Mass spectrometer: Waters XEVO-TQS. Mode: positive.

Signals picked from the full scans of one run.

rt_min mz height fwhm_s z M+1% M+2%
0.39 59.779 3.9e7 14 - - -
0.39 60.100 3.9e7 14 - - -
0.39 59.972 3.8e7 14 - - -
0.39 60.228 3.3e7 14 - - -
0.39 61.188 2.9e7 14 - - -
0.39 61.317 2.4e7 10 - - -
0.39 56.065 2.4e7 14 - - -
0.39 56.001 2.3e7 12 - - -
0.42 60.804 3.4e7 14 - - -
0.42 60.740 2.9e7 14 - - -
0.46 59.908 4.1e7 14 - - -
0.46 60.164 4.0e7 14 - - -
0.46 60.036 3.8e7 14 - - -
0.46 59.844 3.7e7 14 - - -
0.46 61.060 3.5e7 14 - - -
0.46 59.715 3.5e7 14 - - -
0.46 60.292 3.5e7 14 - - -
0.46 60.868 3.4e7 14 - - -
0.46 60.932 3.3e7 14 - - -
0.46 60.356 3.1e7 12 - - -
0.46 59.651 2.9e7 16 - - -
0.46 61.253 2.8e7 14 - - -
0.46 59.587 2.6e7 14 - - -
0.76 59.779 4.0e7 16 - - -
0.76 60.164 4.0e7 16 - - -
0.76 60.100 4.0e7 14 - - -
0.76 59.844 3.9e7 16 - - -
0.76 60.036 3.8e7 16 - - -
0.76 59.651 3.7e7 14 - - -
0.76 60.228 3.5e7 16 - - -
0.76 60.356 3.0e7 14 - - -
0.76 120.493 2.7e7 14 - - -
0.76 59.587 2.4e7 16 - - -
0.80 87.447 2.8e7 14 - - -
0.83 59.972 3.9e7 16 - - -
0.83 59.908 3.7e7 14 - - -
0.83 60.292 3.6e7 16 - - -
0.83 61.060 3.6e7 14 - - -
0.83 60.804 3.4e7 14 - - -
0.83 61.124 3.4e7 16 - - -
0.83 59.715 3.4e7 14 - - -
0.83 60.868 3.3e7 14 - - -
0.83 60.740 3.1e7 16 - - -
0.83 60.676 3.0e7 14 - - -
0.83 61.253 2.7e7 14 - - -
0.83 61.317 2.7e7 16 - - -
0.83 60.612 2.4e7 14 - - -
1.14 61.060 3.5e7 16 - - -
1.14 60.932 3.5e7 16 - - -
1.14 60.676 3.0e7 14 - - -
1.14 61.253 3.0e7 14 - - -
1.17 117.483 4.0e7 14 - - -
1.17 60.996 3.8e7 14 - - -
1.17 61.317 2.9e7 14 - - -
1.21 60.164 4.9e7 14 - - -
1.21 120.429 4.8e7 14 - - -
1.21 60.036 4.8e7 14 - - -
1.21 59.972 4.4e7 16 - - -
1.21 59.779 4.1e7 14 - - -
1.21 60.228 4.1e7 14 - - -
1.21 59.908 4.1e7 14 - - -
1.21 59.844 4.0e7 14 - - -
1.21 60.100 3.9e7 14 - - -
1.21 59.715 3.8e7 16 - - -
1.21 60.868 3.8e7 16 - - -
1.21 60.292 3.7e7 14 - - -
1.21 60.804 3.5e7 16 - - -
1.21 60.356 3.4e7 14 - - -
1.21 60.740 3.3e7 16 - - -
1.21 61.124 3.3e7 14 - - -
1.21 61.188 3.3e7 16 - - -
1.21 59.651 3.2e7 14 - - -
1.21 120.493 3.0e7 14 - - -
1.21 138.425 2.8e7 14 - - -
1.21 59.587 2.8e7 14 - - -
1.21 60.612 2.6e7 14 - - -
1.21 117.547 2.4e7 18 - - -
1.44 202.656 1.3e8 10 - - -
1.44 202.592 1.3e8 10 - - -
1.44 202.528 1.2e8 8 - - -
1.44 364.980 5.3e7 10 - - -
1.44 365.300 5.2e7 10 - - -
1.44 202.464 4.2e7 8 - - -
1.44 364.660 4.0e7 8 - - -
1.44 126.001 3.1e7 18 - - -
1.44 126.129 3.0e7 18 - - -
1.44 125.873 2.9e7 18 - - -
1.44 125.937 2.9e7 18 - - -
1.44 169.932 2.8e7 10 - - -
1.44 125.681 2.5e7 12 - - -
1.44 126.065 2.5e7 16 - - -
1.48 202.976 1.3e8 12 - - -
1.48 202.912 1.3e8 12 - - -
1.48 202.848 1.3e8 10 - - -
1.48 202.784 1.3e8 10 - - -
1.48 203.040 1.3e8 14 - - -
1.48 202.720 1.3e8 10 - - -
1.48 203.104 1.3e8 12 - - -
1.48 203.168 1.3e8 10 - - -
1.48 203.232 1.3e8 12 - - -
1.48 203.360 1.3e8 10 - - -
1.48 203.296 1.3e8 10 - - -
1.48 203.424 1.3e8 10 - - -
1.48 143.996 1.1e8 12 - - -
1.48 144.252 1.1e8 12 - - -
1.48 143.676 1.0e8 12 - - -
1.48 143.612 9.3e7 10 - - -
1.48 203.488 9.1e7 10 - - -
1.48 143.548 7.9e7 10 - - -
1.48 203.552 6.1e7 10 - - -
1.48 364.916 5.3e7 10 - - -
1.48 364.852 5.1e7 10 - - -
1.48 365.108 5.1e7 10 - - -
1.48 365.044 4.8e7 10 - - -
1.48 365.172 4.8e7 12 - - -
1.48 365.236 4.5e7 10 - - -
1.48 364.788 4.4e7 12 - - -
1.48 364.724 4.1e7 8 - - -
1.48 203.616 4.0e7 10 - - -
1.48 365.364 3.9e7 10 - - -
1.48 143.484 3.7e7 12 - - -
1.48 365.428 3.5e7 10 - - -
1.48 173.134 3.0e7 10 - - -
1.48 219.049 2.9e7 12 - - -
1.48 219.177 2.9e7 14 - - -
1.48 365.557 2.8e7 8 - - -
1.48 172.942 2.8e7 12 - - -
1.48 169.804 2.7e7 10 - - -
1.48 173.198 2.7e7 12 - - -
1.48 170.060 2.6e7 20 - - -
1.48 218.921 2.6e7 12 - - -
1.48 169.868 2.6e7 12 - - -
1.48 169.996 2.4e7 16 - - -
1.48 219.113 2.4e7 12 - - -
1.48 170.189 2.3e7 14 - - -
1.48 170.125 2.3e7 14 - - -
1.48 169.676 2.3e7 10 - - -
1.48 219.241 2.3e7 16 - - -
1.48 527.289 2.3e7 8 - - -
1.51 122.030 1.3e8 16 - - -
1.51 122.094 1.2e8 16 - - -
1.51 122.222 1.2e8 16 - - -
1.51 122.158 1.2e8 16 - - -
1.51 121.902 1.2e8 16 - - -
1.51 144.060 1.2e8 12 - - -
1.51 121.838 1.2e8 16 - - -
1.51 121.966 1.2e8 16 - - -
1.51 144.188 1.2e8 12 - - -
1.51 121.774 1.2e8 14 - - -
1.51 143.868 1.2e8 12 - - -
1.51 143.932 1.2e8 12 - - -
1.51 144.124 1.2e8 12 - - -
1.51 122.350 1.1e8 14 - - -
1.51 122.286 1.1e8 16 - - -
1.51 143.804 1.1e8 12 - - -
1.51 144.316 1.1e8 12 - - -
1.51 143.740 1.1e8 12 - - -
1.51 144.381 1.1e8 10 - - -
1.51 121.710 1.1e8 16 - - -
1.51 122.414 1.0e8 12 - - -
1.51 121.646 9.8e7 14 - - -
1.51 144.445 9.0e7 10 - - -
1.51 122.478 8.1e7 12 - - -
1.51 121.582 7.8e7 14 - - -
1.51 139.706 7.3e7 12 - - -
1.51 144.509 5.5e7 10 - - -
1.51 122.542 5.5e7 10 - - -
1.51 60.100 5.2e7 12 - - -
1.51 59.844 5.2e7 12 - - -
1.51 59.972 5.1e7 12 - - -
1.51 59.908 5.0e7 12 - - -
1.51 60.036 4.8e7 12 - - -
1.51 60.228 4.7e7 12 - - -
1.51 59.715 4.6e7 12 - - -
1.51 59.779 4.5e7 12 - - -
1.51 155.588 4.4e7 10 - - -
1.51 60.164 4.4e7 12 - - -
1.51 60.292 4.2e7 12 - - -
1.51 121.518 3.9e7 14 - - -
1.51 144.573 3.8e7 10 - - -
1.51 60.356 3.2e7 14 - - -
1.51 59.587 3.2e7 12 - - -
1.51 365.492 3.2e7 8 - - -
1.51 59.651 3.0e7 14 - - -
1.51 172.878 2.9e7 12 - - -
1.51 526.840 2.9e7 8 - - -
1.51 172.814 2.8e7 10 - - -
1.51 173.070 2.8e7 10 - - -
1.51 527.225 2.7e7 8 - - -
1.51 173.006 2.7e7 12 - - -
1.51 172.750 2.7e7 10 - - -
1.51 527.161 2.6e7 8 - - -
1.51 126.193 2.6e7 18 - - -
1.51 126.257 2.5e7 16 - - -
1.51 173.262 2.5e7 8 - - -
1.51 136.504 2.5e7 12 - - -
1.51 526.969 2.5e7 8 - - -
1.51 121.454 2.4e7 10 - - -
1.51 173.391 2.4e7 10 - - -
1.51 155.459 2.4e7 14 - - -
